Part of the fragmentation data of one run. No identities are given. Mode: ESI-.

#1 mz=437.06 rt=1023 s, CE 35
196.96 73 / 239.00 76 / 254.89 654 / 257.02 244 / 260.97 123 / 265.06 117
266.96 99 / 270.23 95 / 309.36 309 / 318.93 251 / 320.44 99 / 321.29 113
324.17 102 / 325.33 91 / 334.90 134 / 339.39 228 / 345.19 77 / 347.06 340
353.25 78 / 354.60 79 / 363.09 127 / 365.00 161 / 369.07 982 / 391.07 562
392.88 72 / 398.83 324 / 401.19 1000 / 418.95 705

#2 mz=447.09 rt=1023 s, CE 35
312.85 48 / 356.92 31 / 363.17 23 / 401.21 1000 / 402.49 35 / 409.21 45
410.48 26 / 411.29 83 / 412.19 34 / 428.20 131 / 428.93 46 / 430.16 22

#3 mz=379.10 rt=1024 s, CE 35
343.12 1000

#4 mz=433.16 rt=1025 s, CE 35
343.15 1000 / 396.97 52

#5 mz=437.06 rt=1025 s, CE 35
145.05 50 / 197.02 46 / 201.02 50 / 235.16 37 / 254.90 215 / 259.11 43
280.83 95 / 297.17 145 / 299.13 161 / 301.21 108 / 304.92 58 / 308.18 78
308.94 63 / 310.92 94 / 317.15 52 / 324.79 50 / 336.80 58 / 339.03 273
345.19 44 / 346.96 196 / 353.27 170 / 361.31 87 / 368.93 176 / 377.35 73
379.06 55 / 399.17 141 / 400.97 1000 / 418.99 305

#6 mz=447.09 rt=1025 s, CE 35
319.01 43 / 329.21 44 / 346.56 23 / 356.90 29 / 363.06 46 / 378.92 30
401.25 1000 / 409.18 73 / 411.10 102 / 412.27 42 / 428.34 79 / 429.09 60
430.21 41

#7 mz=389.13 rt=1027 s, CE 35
206.99 50 / 259.15 25 / 298.89 23 / 315.06 24 / 343.19 1000 / 353.10 59
370.86 76

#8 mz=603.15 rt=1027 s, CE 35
240.95 100 / 259.07 1000 / 485.11 21 / 505.31 814 / 513.00 65 / 557.11 23
565.08 148 / 566.97 71 / 568.08 35 / 585.00 41 / 585.64 36

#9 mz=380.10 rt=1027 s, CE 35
322.14 25 / 343.27 185 / 344.20 1000

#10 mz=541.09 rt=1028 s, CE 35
196.99 57 / 505.19 1000

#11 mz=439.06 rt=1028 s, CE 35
175.09 45 / 190.91 59 / 230.35 132 / 257.15 252 / 268.89 41 / 277.21 66
289.91 135 / 295.21 58 / 311.15 81 / 317.09 127 / 320.16 92 / 326.80 417
332.88 40 / 341.25 91 / 364.28 86 / 365.02 142 / 371.02 338 / 374.97 88
379.14 44 / 381.05 219 / 392.91 493 / 394.31 60 / 400.17 98 / 401.09 79
402.20 106 / 403.17 1000 / 410.16 100 / 420.55 119

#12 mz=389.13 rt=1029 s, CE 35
127.86 26 / 207.00 34 / 235.60 22 / 299.06 26 / 317.15 35 / 330.72 66
343.18 1000 / 352.98 32 / 370.83 30

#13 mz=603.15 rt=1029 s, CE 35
240.98 76 / 259.06 905 / 505.32 1000 / 513.04 54 / 557.02 28 / 564.45 36
565.25 39 / 567.25 50 / 584.77 62 / 585.38 163

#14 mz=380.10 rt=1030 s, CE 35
322.05 28 / 343.21 437 / 344.19 1000

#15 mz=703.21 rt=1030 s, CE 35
359.00 33 / 667.22 1000

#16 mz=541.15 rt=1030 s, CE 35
199.03 40 / 505.23 1000 / 506.26 333 / 507.17 175

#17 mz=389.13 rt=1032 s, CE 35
174.80 40 / 201.14 20 / 206.96 44 / 259.18 24 / 321.02 53 / 330.20 22
343.23 1000 / 344.93 25 / 353.03 23 / 371.01 44

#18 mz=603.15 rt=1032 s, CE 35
241.02 72 / 256.91 25 / 259.06 1000 / 439.22 27 / 505.18 990 / 529.32 34
556.92 64 / 565.12 43 / 567.03 104 / 584.47 23 / 585.25 141

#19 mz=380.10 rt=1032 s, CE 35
343.36 213 / 344.17 1000

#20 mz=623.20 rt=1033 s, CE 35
279.08 90 / 457.09 22 / 505.29 1000 / 586.98 36

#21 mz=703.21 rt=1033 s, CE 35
359.08 49 / 667.32 1000

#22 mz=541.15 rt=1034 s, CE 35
196.90 44 / 505.21 1000

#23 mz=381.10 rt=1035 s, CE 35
343.17 1000 / 344.20 170 / 345.25 86

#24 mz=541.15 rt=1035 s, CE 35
199.02 63 / 423.21 33 / 505.22 1000 / 506.22 401 / 507.23 208

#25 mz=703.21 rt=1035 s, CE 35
358.95 21 / 667.24 1000

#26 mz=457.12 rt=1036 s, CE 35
146.87 35 / 230.98 25 / 247.15 164 / 248.08 29 / 275.13 34 / 277.29 44
295.16 76 / 296.16 30 / 307.20 47 / 327.06 25 / 329.07 34 / 336.89 47
340.68 29 / 343.04 26 / 344.21 79 / 367.19 341 / 368.18 36 / 369.02 37
385.14 143 / 386.15 34 / 397.09 45 / 411.11 1000 / 412.34 25 / 419.23 74
420.99 394 / 438.21 32 / 439.11 70 / 440.34 33

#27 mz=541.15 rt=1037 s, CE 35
196.94 47 / 505.31 1000

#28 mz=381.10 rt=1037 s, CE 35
343.12 1000 / 344.19 211 / 345.21 99

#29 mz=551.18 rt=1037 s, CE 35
461.04 28 / 505.16 1000

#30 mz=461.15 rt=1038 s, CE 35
224.99 48 / 244.15 86 / 278.58 37 / 283.21 140 / 285.85 37 / 323.42 98
328.99 51 / 343.19 1000 / 348.83 166 / 356.93 102 / 363.28 78 / 370.91 36
376.90 53 / 387.25 242 / 389.01 61 / 392.98 281 / 398.88 88 / 401.22 141
403.31 115 / 414.53 55 / 422.80 180 / 425.02 940 / 442.13 104 / 443.02 431
443.87 20

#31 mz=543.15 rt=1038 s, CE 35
198.86 29 / 505.21 1000 / 506.20 250 / 507.28 175

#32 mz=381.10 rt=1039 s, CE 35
343.14 1000 / 344.17 122 / 345.24 93

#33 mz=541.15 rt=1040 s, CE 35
196.97 38 / 505.24 1000

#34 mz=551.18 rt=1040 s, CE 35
368.83 32 / 460.95 30 / 505.18 1000 / 514.90 47

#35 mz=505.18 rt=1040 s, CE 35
160.99 556 / 162.88 55 / 178.28 45 / 179.02 570 / 221.05 450 / 232.93 70
251.17 24 / 263.03 187 / 280.84 219 / 323.21 62 / 325.25 1000 / 338.93 22
340.91 154 / 343.21 167 / 349.25 22 / 352.98 23 / 376.77 51 / 379.04 84
387.24 26 / 405.21 23 / 421.11 24 / 429.21 31 / 430.03 36 / 436.85 42
459.08 778 / 469.20 54 / 487.14 57

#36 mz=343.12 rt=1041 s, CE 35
100.86 56 / 112.93 153 / 113.96 32 / 118.92 141 / 119.95 34 / 124.86 29
131.00 83 / 143.04 200 / 144.08 23 / 149.15 24 / 160.95 209 / 161.99 46
163.05 26 / 178.96 1000 / 180.03 312

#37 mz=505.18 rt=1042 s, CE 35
161.04 430 / 163.06 62 / 179.01 481 / 181.15 39 / 195.14 33 / 211.06 28
221.02 423 / 233.09 56 / 235.32 58 / 250.55 21 / 262.88 112 / 280.95 132
322.38 28 / 323.13 39 / 325.19 893 / 341.09 88 / 343.20 167 / 379.21 39
386.99 109 / 407.02 43 / 421.06 50 / 436.94 35 / 443.03 29 / 446.95 33
459.12 1000 / 467.21 22 / 469.14 42 / 487.22 50

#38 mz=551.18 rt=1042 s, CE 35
461.19 29 / 505.30 1000 / 514.91 36

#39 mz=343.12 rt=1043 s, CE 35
100.86 40 / 112.94 172 / 113.96 40 / 118.96 156 / 119.95 45 / 130.99 38
142.95 176 / 144.10 58 / 148.99 30 / 160.91 147 / 162.05 55 / 163.12 21
178.94 1000 / 180.04 347 / 181.15 30 / 247.14 22 / 283.02 29

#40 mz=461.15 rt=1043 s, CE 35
225.00 117 / 283.32 62 / 343.22 1000 / 349.10 305 / 377.02 138 / 393.04 95
417.13 132 / 425.12 132 / 442.33 107

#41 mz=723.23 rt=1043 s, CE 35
215.16 64 / 217.18 90 / 259.29 45 / 353.21 26 / 361.34 56 / 379.03 1000
522.82 34 / 562.08 65 / 563.16 81 / 590.80 36 / 621.24 21 / 625.17 128
633.00 37 / 647.59 69 / 657.77 117 / 675.34 30 / 676.68 51 / 677.30 116
684.96 381 / 686.98 147 / 688.36 62 / 705.04 349 / 705.68 50

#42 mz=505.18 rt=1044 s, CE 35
143.07 34 / 161.02 389 / 179.00 300 / 220.99 402 / 233.01 60 / 259.19 45
262.95 161 / 275.13 23 / 280.97 227 / 323.24 96 / 325.08 669 / 343.22 292
379.19 73 / 397.14 39 / 398.75 28 / 414.99 23 / 436.70 20 / 459.09 1000
466.95 59 / 469.09 55 / 487.03 22

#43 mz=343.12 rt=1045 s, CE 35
100.95 58 / 112.94 210 / 114.00 57 / 118.94 176 / 120.00 36 / 131.01 53
143.04 215 / 143.97 41 / 148.79 42 / 160.93 194 / 161.89 55 / 163.07 37
175.05 30 / 178.90 1000 / 179.95 326 / 181.16 23 / 282.97 36

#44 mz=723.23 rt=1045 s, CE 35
216.99 327 / 361.30 86 / 378.97 1000 / 434.52 26 / 461.49 40 / 505.27 87
514.22 27 / 530.99 82 / 541.03 36 / 587.04 56 / 595.04 33 / 603.26 70
625.09 71 / 630.85 75 / 633.18 150 / 662.88 25 / 673.76 63 / 676.90 201
677.52 183 / 685.29 534 / 687.00 310 / 705.22 332

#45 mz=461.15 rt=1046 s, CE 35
189.25 64 / 225.22 79 / 250.37 69 / 254.11 60 / 278.99 33 / 280.95 97
321.01 65 / 323.10 51 / 325.10 202 / 327.13 46 / 343.12 1000 / 344.33 61
352.86 44 / 363.28 74 / 367.11 31 / 370.99 50 / 376.55 86 / 377.42 39
382.45 32 / 389.31 57 / 393.06 160 / 400.98 79 / 403.19 79 / 415.12 92
417.25 30 / 425.09 696 / 429.24 25 / 443.11 359

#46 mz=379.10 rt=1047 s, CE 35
343.21 1000

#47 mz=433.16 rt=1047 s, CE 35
343.24 1000 / 397.14 39

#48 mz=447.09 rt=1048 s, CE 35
357.01 34 / 401.21 1000 / 411.01 24 / 428.15 32 / 430.12 28

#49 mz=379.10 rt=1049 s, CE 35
343.14 1000

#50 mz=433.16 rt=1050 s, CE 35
343.21 1000 / 397.10 51

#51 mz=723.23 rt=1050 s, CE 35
217.07 27 / 240.95 20 / 343.45 223 / 361.11 58 / 379.04 1000 / 482.49 50
500.10 49 / 505.17 124 / 567.00 138 / 571.14 51 / 579.04 40 / 585.30 36
603.26 256 / 612.88 28 / 621.42 64 / 673.31 244 / 677.31 178 / 685.21 31
687.08 190 / 704.09 166 / 704.96 40

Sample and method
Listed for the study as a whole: food metagenome, blank sample
Instrument: LTQ-FT (Thermo Fisher Scientific)
Run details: organism: food metagenome; food: Pork hum
Study: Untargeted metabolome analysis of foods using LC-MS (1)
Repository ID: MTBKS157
